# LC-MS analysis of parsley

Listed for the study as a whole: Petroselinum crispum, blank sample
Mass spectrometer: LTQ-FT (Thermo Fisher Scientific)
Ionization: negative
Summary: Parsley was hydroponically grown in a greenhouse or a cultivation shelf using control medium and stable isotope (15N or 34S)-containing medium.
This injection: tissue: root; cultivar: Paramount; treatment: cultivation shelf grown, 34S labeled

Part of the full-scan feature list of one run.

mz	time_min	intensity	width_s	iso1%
1297.2728	47.75	2.2e4	17	102
552.7382	47.75	2.1e4	18	-
1256.7977	47.75	1.8e4	14	-
577.2871	47.75	1.7e4	12	-
623.1622	47.75	1.6e4	16	-
993.2601	47.75	1.3e4	15	-
1065.3114	47.79	6.0e4	17	74
1073.2270	47.79	3.3e4	12	-
1326.7489	47.79	3.0e4	10	-
1001.1746	47.79	2.2e4	12	90
615.2298	47.79	2.1e4	12	-
1429.8838	47.79	2.0e4	16	-
1327.2487	47.79	1.8e4	17	-
1301.7983	47.84	5.7e4	35	-
1129.2343	47.84	4.6e4	19	56
511.1456	47.84	2.7e4	14	-
449.9439	47.84	2.6e4	42	-
963.5449	47.84	2.4e4	45	-
345.4774	47.84	2.0e4	30	-
832.2241	47.84	1.8e4	35	-
974.2522	47.84	1.8e4	33	89
747.1201	47.84	1.7e4	29	-
649.0780	47.84	1.6e4	38	-
325.1545	47.84	1.6e4	45	-
425.1927	47.84	1.6e4	12	-
649.0672	47.84	1.4e4	22	-
394.8304	47.84	1.4e4	24	-
1124.1289	47.88	6.6e4	37	-
1127.6489	47.88	6.4e4	33	-
1122.3764	47.88	4.9e4	35	-
129.8305	47.88	3.9e4	22	-
613.6956	47.88	3.9e4	40	-
1050.2369	47.88	3.5e4	24	-
519.5892	47.88	2.9e4	42	-
552.7591	47.88	2.6e4	27	-
1129.4181	47.88	2.5e4	35	-
559.8912	47.88	2.3e4	40	-
448.2635	47.88	2.2e4	40	-
368.5080	47.88	2.2e4	47	-
449.3823	47.88	2.2e4	40	-
425.2003	47.88	1.8e4	17	-
502.5092	47.88	1.6e4	32	-
1120.6301	47.92	7.4e4	38	-
974.1785	47.92	7.4e4	19	96
516.9781	47.92	7.4e4	42	-
967.4284	47.92	7.4e4	40	-
675.7546	47.92	6.2e4	38	-
563.8368	47.92	6.0e4	40	-
518.4670	47.92	5.4e4	38	-
673.2276	47.92	5.2e4	42	-
1299.6229	47.92	5.1e4	21	-
481.1374	47.92	5.1e4	38	-
847.0726	47.92	4.7e4	40	-
552.7439	47.92	4.1e4	27	-
839.1756	47.92	3.8e4	42	-
671.9710	47.92	3.7e4	38	-
674.4886	47.92	3.0e4	35	-
502.4964	47.92	2.9e4	22	-
519.9644	47.92	2.9e4	38	-
368.5024	47.92	2.7e4	22	-
960.9733	47.92	2.5e4	42	-
840.1547	47.92	2.5e4	40	-
481.7812	47.92	2.2e4	42	-
749.4296	47.92	2.1e4	45	-
649.1850	47.92	2.1e4	38	-
745.5504	47.92	2.0e4	38	-
649.0943	47.92	1.9e4	35	-
163.7777	47.92	1.8e4	22	-
325.1473	47.92	1.7e4	27	-
957.1388	47.92	1.6e4	27	-
652.2790	47.92	1.5e4	44	-
394.8197	47.92	1.3e4	14	-
747.0973	47.95	7.4e4	40	-
649.1597	47.95	7.1e4	38	-
959.6925	47.95	6.9e4	40	-
748.6506	47.95	6.4e4	40	-
1301.2410	47.95	6.1e4	17	-
561.2002	47.95	6.0e4	42	-
614.1732	47.95	5.8e4	20	-
1299.7329	47.95	5.2e4	16	41
846.0774	47.95	4.9e4	40	-
518.8405	47.95	4.7e4	38	-
552.7526	47.95	4.7e4	18	-
751.7768	47.95	3.4e4	33	-
789.6466	47.95	3.3e4	31	-
1381.8384	47.95	3.0e4	16	-
649.1700	47.95	3.0e4	38	-
649.1000	47.95	3.0e4	33	-
502.5036	47.95	2.9e4	22	-
520.9674	47.95	1.9e4	40	-
448.5427	47.95	1.7e4	42	-
649.0695	47.95	1.7e4	26	-
345.4742	47.95	1.6e4	33	-
327.5514	47.95	1.6e4	13	-
1299.3701	47.95	1.5e4	8	-
653.0673	47.95	1.4e4	32	-
614.1635	47.99	5.6e4	26	-
690.9301	47.99	5.5e4	20	-
649.1196	47.99	5.4e4	40	-
649.1097	47.99	4.3e4	36	-
483.0739	47.99	3.8e4	42	-
966.1304	47.99	3.6e4	40	-
1105.4713	47.99	3.6e4	21	-
789.6323	47.99	3.5e4	20	-
615.7947	47.99	3.4e4	42	-
518.0940	47.99	3.4e4	40	-
560.7633	47.99	3.4e4	35	-
520.7164	47.99	3.3e4	38	-
675.2143	47.99	3.2e4	16	-
516.2368	47.99	3.1e4	40	-
480.4953	47.99	3.0e4	40	-
517.3496	47.99	2.7e4	38	-
480.1750	47.99	2.6e4	35	-
450.2251	47.99	2.2e4	19	-
564.2784	47.99	2.1e4	37	-
517.5975	47.99	1.9e4	40	-
750.9925	47.99	1.7e4	19	-
518.7159	47.99	1.7e4	24	-
649.0891	47.99	1.6e4	31	-
251.2533	47.99	1.5e4	20	-
649.0834	47.99	1.4e4	40	-
560.3269	48.02	5.8e4	42	-
650.1285	48.02	5.0e4	10	-
483.7229	48.02	4.6e4	40	-
482.1038	48.02	3.3e4	42	-
561.6380	48.02	3.1e4	42	-
564.7209	48.02	2.6e4	35	-
845.0844	48.02	2.6e4	38	-
450.7889	48.02	2.3e4	37	-
646.0316	48.02	2.2e4	34	-
501.0149	48.02	1.8e4	25	-
460.6220	48.02	1.4e4	26	-
677.0253	48.05	6.6e4	42	-
610.5735	48.05	5.1e4	42	-
1348.9423	48.05	3.5e4	35	-
1300.6267	48.05	2.9e4	19	-
1178.2386	48.05	2.4e4	24	-
975.1701	48.05	2.3e4	35	-
841.1361	48.05	2.3e4	40	-
345.4642	48.05	2.0e4	22	-
515.4978	48.05	1.9e4	29	-
1118.8892	48.05	1.8e4	40	-
649.2052	48.05	1.7e4	36	-
1300.7062	48.05	1.4e4	31	202
612.6513	48.08	7.1e4	42	-
690.9505	48.08	4.6e4	17	-
1125.8861	48.08	4.4e4	35	-
479.8549	48.08	3.4e4	42	-
520.3401	48.08	2.2e4	42	-
480.8161	48.08	1.9e4	45	-
605.1654	48.08	1.6e4	47	-
614.1825	48.12	4.8e4	14	-
1354.0155	48.12	3.9e4	42	-
1343.9077	48.12	3.5e4	33	-
450.5068	48.12	2.8e4	40	-
520.0897	48.12	2.3e4	40	-
975.6859	48.12	1.6e4	38	-
649.2180	48.12	1.3e4	31	-
552.7662	48.15	4.6e4	14	-
1036.2185	48.15	3.9e4	15	-
562.5154	48.15	3.0e4	45	-
345.4819	48.15	3.0e4	9	-
559.4563	48.15	2.9e4	42	-
368.5134	48.15	2.5e4	9	-
1299.6334	48.15	1.5e4	15	-
974.1796	48.19	6.4e4	7	54
831.2210	48.19	4.2e4	26	-
783.1628	48.19	4.0e4	55	37
129.8306	48.19	3.9e4	14	-
614.1963	48.19	3.7e4	14	-
690.9688	48.19	3.0e4	12	-
627.1460	48.19	2.7e4	20	-
1006.2321	48.19	2.2e4	9	-
685.1178	48.19	2.1e4	24	-
1326.7473	48.19	1.6e4	12	126
345.4776	48.19	1.4e4	14	-
670.7188	48.19	1.3e4	12	-
527.0829	48.23	5.7e4	9	-
605.1383	48.23	4.8e4	14	58
735.2146	48.23	2.9e4	28	-
1001.6791	48.23	2.3e4	16	71
368.5187	48.23	2.1e4	14	-
648.9476	48.23	1.3e4	9	-
713.1729	48.27	4.0e4	14	-
1177.2354	48.27	3.9e4	24	-
712.1369	48.27	3.7e4	20	-
931.2174	48.27	3.4e4	14	93
778.1841	48.27	2.8e4	46	40
913.1883	48.27	2.8e4	22	90
690.9315	48.27	2.3e4	28	-
1105.4754	48.27	1.9e4	22	-
479.2141	48.27	1.8e4	9	-
1238.2648	48.27	1.7e4	14	118
1381.8272	48.27	1.6e4	22	-
1139.3503	48.27	1.6e4	13	-
641.2092	48.31	3.7e4	13	27
1065.3107	48.31	3.7e4	18	57
1213.2913	48.31	1.9e4	30	67
533.0940	48.31	1.6e4	16	-
749.0668	48.31	1.3e4	15	-
783.2512	48.35	6.1e4	13	43
489.1979	48.35	3.4e4	15	27
815.2772	48.35	3.3e4	23	56
561.0362	48.35	3.0e4	18	-
577.2873	48.35	2.5e4	24	-
417.1769	48.35	1.5e4	14	-
181.0719	48.35	1.4e4	22	-
953.3096	48.35	1.3e4	12	-
1314.2985	48.38	2.7e4	15	141
645.0932	48.41	1.4e4	24	29
946.2213	48.41	1.4e4	23	77
1135.3187	48.45	3.1e4	16	63
1329.8062	48.45	2.8e4	8	35
675.1042	48.45	2.1e4	16	-
403.1037	48.45	2.0e4	15	-
552.7699	48.45	1.4e4	10	-
1147.3195	48.48	2.2e4	14	69
813.1738	48.48	2.1e4	19	-
876.3181	48.48	1.4e4	10	-
497.1668	48.52	3.3e4	15	22
1019.2329	48.52	2.9e4	10	76
599.2144	48.52	1.4e4	23	-
1165.3286	48.55	6.0e4	13	56
1050.2386	48.55	5.1e4	26	52
1177.3283	48.55	4.7e4	13	55
1141.2718	48.55	4.6e4	13	57
507.1148	48.55	2.6e4	17	28
1111.2600	48.55	2.2e4	18	-
735.1416	48.55	1.9e4	17	36
742.1475	48.55	1.8e4	21	39
865.2936	48.55	1.7e4	17	33
690.9653	48.59	1.4e4	13	-
370.0766	48.59	1.4e4	19	-
813.2250	48.62	6.4e4	17	35
740.2509	48.62	5.1e4	11	35
1080.2483	48.62	3.6e4	24	-
873.2991	48.62	3.0e4	15	41
400.0875	48.66	2.1e4	14	-
715.2613	48.66	1.6e4	20	39
783.2508	48.70	4.6e4	18	38
713.2451	48.70	2.3e4	16	-
613.2505	48.70	1.9e4	16	32
773.2300	48.70	1.5e4	19	28
831.2344	48.70	1.5e4	22	35
749.2297	48.70	1.2e4	12	-
579.2285	48.73	3.6e4	24	-
585.2191	48.73	1.8e4	14	-
663.1568	48.76	5.3e4	14	32
563.1047	48.76	4.1e4	14	32
1077.2756	48.76	3.3e4	20	62
1081.2516	48.76	2.2e4	26	49
1245.3100	48.76	1.4e4	23	-
798.2096	48.76	1.3e4	16	-
453.0875	48.79	6.8e4	20	19
689.1718	48.79	5.3e4	16	28
743.2560	48.79	2.8e4	24	50
427.1248	48.79	2.7e4	18	-
1359.2435	48.79	2.2e4	16	62
679.1279	48.79	2.0e4	47	-
675.7556	48.79	1.9e4	102	-
614.1727	48.79	1.9e4	47	-
1133.2492	48.79	1.8e4	16	49
429.1405	48.79	1.7e4	16	-
690.9417	48.79	1.6e4	57	-
519.1149	48.79	1.6e4	18	-
1189.4168	48.79	1.4e4	32	-
855.2577	48.82	2.0e4	14	62
779.0764	48.82	1.5e4	24	-
679.1773	48.82	1.4e4	20	-
627.1570	48.82	1.3e4	14	-
1019.2331	48.85	4.3e4	14	133
327.0346	48.85	2.8e4	24	-
1243.3041	48.89	4.1e4	45	59
679.1339	48.89	3.9e4	14	36
679.1720	48.89	2.5e4	22	-
1007.1943	48.89	2.0e4	16	-
135.8329	48.89	1.7e4	18	-
787.2669	48.89	1.6e4	18	52
503.2503	48.92	7.2e4	12	27
497.1139	48.92	4.0e4	24	24
1183.4114	48.92	3.8e4	12	42
712.3035	48.92	1.8e4	16	41
675.1039	48.96	4.5e4	16	30
505.2658	48.96	1.7e4	14	-
1371.3529	48.99	2.9e4	12	64
717.2396	48.99	1.6e4	16	51
593.2086	49.02	1.4e4	14	-
1251.4037	49.05	3.9e4	16	66
981.2682	49.05	3.1e4	14	59
769.1986	49.05	2.6e4	14	46
1081.3589	49.05	2.0e4	32	53
729.0975	49.09	6.2e4	21	35
667.2033	49.09	5.2e4	16	29
499.2400	49.09	4.0e4	14	24
577.2142	49.09	1.8e4	21	-
614.1834	49.09	1.7e4	15	-
593.1517	49.09	1.7e4	23	-
949.3877	49.13	1.9e4	35	55
181.0713	49.13	1.8e4	46	-
690.9541	49.13	1.4e4	11	-
552.7657	49.13	1.3e4	13	-
491.2135	49.16	6.7e4	43	22
661.2714	49.16	4.4e4	19	35
610.1498	49.16	2.0e4	105	-
575.2715	49.16	2.0e4	28	38
685.2138	49.20	4.7e4	15	37
821.2152	49.20	1.6e4	15	-
640.1359	49.20	1.5e4	13	70
523.1642	49.20	1.3e4	14	-
524.1620	49.23	6.6e4	19	-
1049.2902	49.23	1.5e4	20	45
740.2504	49.27	5.8e4	14	39
487.1824	49.30	4.7e4	14	25
565.2142	49.33	6.2e4	14	26
692.1414	49.33	2.4e4	19	73
735.1577	49.33	2.1e4	21	30
521.2241	49.33	1.5e4	16	-
627.2298	49.36	7.0e4	23	35
675.2676	49.36	1.9e4	15	36
735.1665	49.36	1.4e4	19	25
757.1230	49.36	1.3e4	19	34
869.3245	49.40	6.9e4	15	49
1103.2183	49.40	3.5e4	10	104
735.6432	49.40	2.9e4	13	-
835.0672	49.40	1.7e4	21	43
1060.2186	49.40	1.4e4	10	101
609.3131	49.44	3.1e4	13	22
670.1470	49.44	1.7e4	9	-
587.1410	49.44	1.4e4	19	-
759.2141	49.47	4.5e4	15	37
563.1410	49.47	4.1e4	108	-
949.2409	49.47	1.4e4	13	58
783.2510	49.47	1.3e4	17	-
609.1464	49.51	6.7e4	107	-
1203.3956	49.51	4.3e4	15	54
715.1731	49.51	1.5e4	19	34
567.2298	49.55	3.3e4	16	21
567.2088	49.55	2.7e4	13	28
993.2897	49.55	1.2e4	22	58
513.1040	49.58	3.4e4	16	24
559.1096	49.58	1.7e4	20	29
493.2291	49.62	3.0e4	18	30
583.1672	49.62	2.5e4	18	33
511.1823	49.62	1.3e4	17	22
639.2295	49.66	3.5e4	15	29
467.2136	49.66	2.0e4	15	25
573.1254	49.70	3.1e4	26	33
457.1352	49.70	2.0e4	17	-
181.0719	49.70	1.4e4	49	-
891.3095	49.73	2.8e4	26	-
1133.3903	49.73	2.3e4	42	65
867.3108	49.73	1.3e4	15	58
569.2243	49.77	1.6e4	15	-
691.1879	49.77	1.5e4	24	44
665.2087	49.80	3.3e4	17	31
713.2089	49.84	2.8e4	17	38
577.1930	49.84	1.5e4	15	29
941.3457	49.88	7.7e4	24	48
865.2932	49.88	6.2e4	22	43
551.1410	49.88	4.6e4	15	24
895.3404	49.88	2.0e4	22	52
907.3043	49.88	1.5e4	19	-
553.1567	49.88	1.3e4	15	-
637.2141	49.91	5.6e4	17	35
670.1621	49.91	2.4e4	13	-
577.2870	49.91	1.8e4	33	-
613.2505	49.91	1.7e4	13	-
1343.3199	49.91	1.6e4	13	79
953.3101	49.91	1.4e4	24	-
577.2144	49.91	1.3e4	15	-
269.0455	49.95	5.7e4	7	-
871.2831	49.99	5.1e4	15	39
1191.3596	49.99	2.2e4	15	69
681.2188	49.99	1.3e4	17	-
607.2972	50.06	3.3e4	13	30
761.1042	50.09	6.5e4	24	29
1021.1913	50.09	6.3e4	17	58
1253.2524	50.09	6.1e4	15	69
651.1204	50.09	4.1e4	19	29
1167.2500	50.09	3.1e4	19	74
885.1741	50.09	2.0e4	15	100
569.2241	50.09	1.5e4	17	30
626.1199	50.13	4.2e4	19	75
699.1779	50.13	3.9e4	19	25
1081.2480	50.13	2.0e4	21	69
614.1592	50.13	1.6e4	23	-
663.0294	50.13	1.5e4	21	-
860.2094	50.13	1.5e4	11	72
1013.2590	50.13	1.3e4	13	71
481.2294	50.16	5.2e4	15	23
646.1415	50.16	2.8e4	17	-
580.0946	50.16	2.8e4	25	-
953.3305	50.16	2.2e4	11	63
765.1519	50.20	4.7e4	54	31
975.2435	50.20	2.0e4	11	-
739.1883	50.20	1.9e4	15	38
712.3040	50.20	1.5e4	13	-
874.3024	50.20	1.4e4	23	-
513.0511	50.23	7.1e4	19	23
1071.3217	50.23	2.4e4	12	50
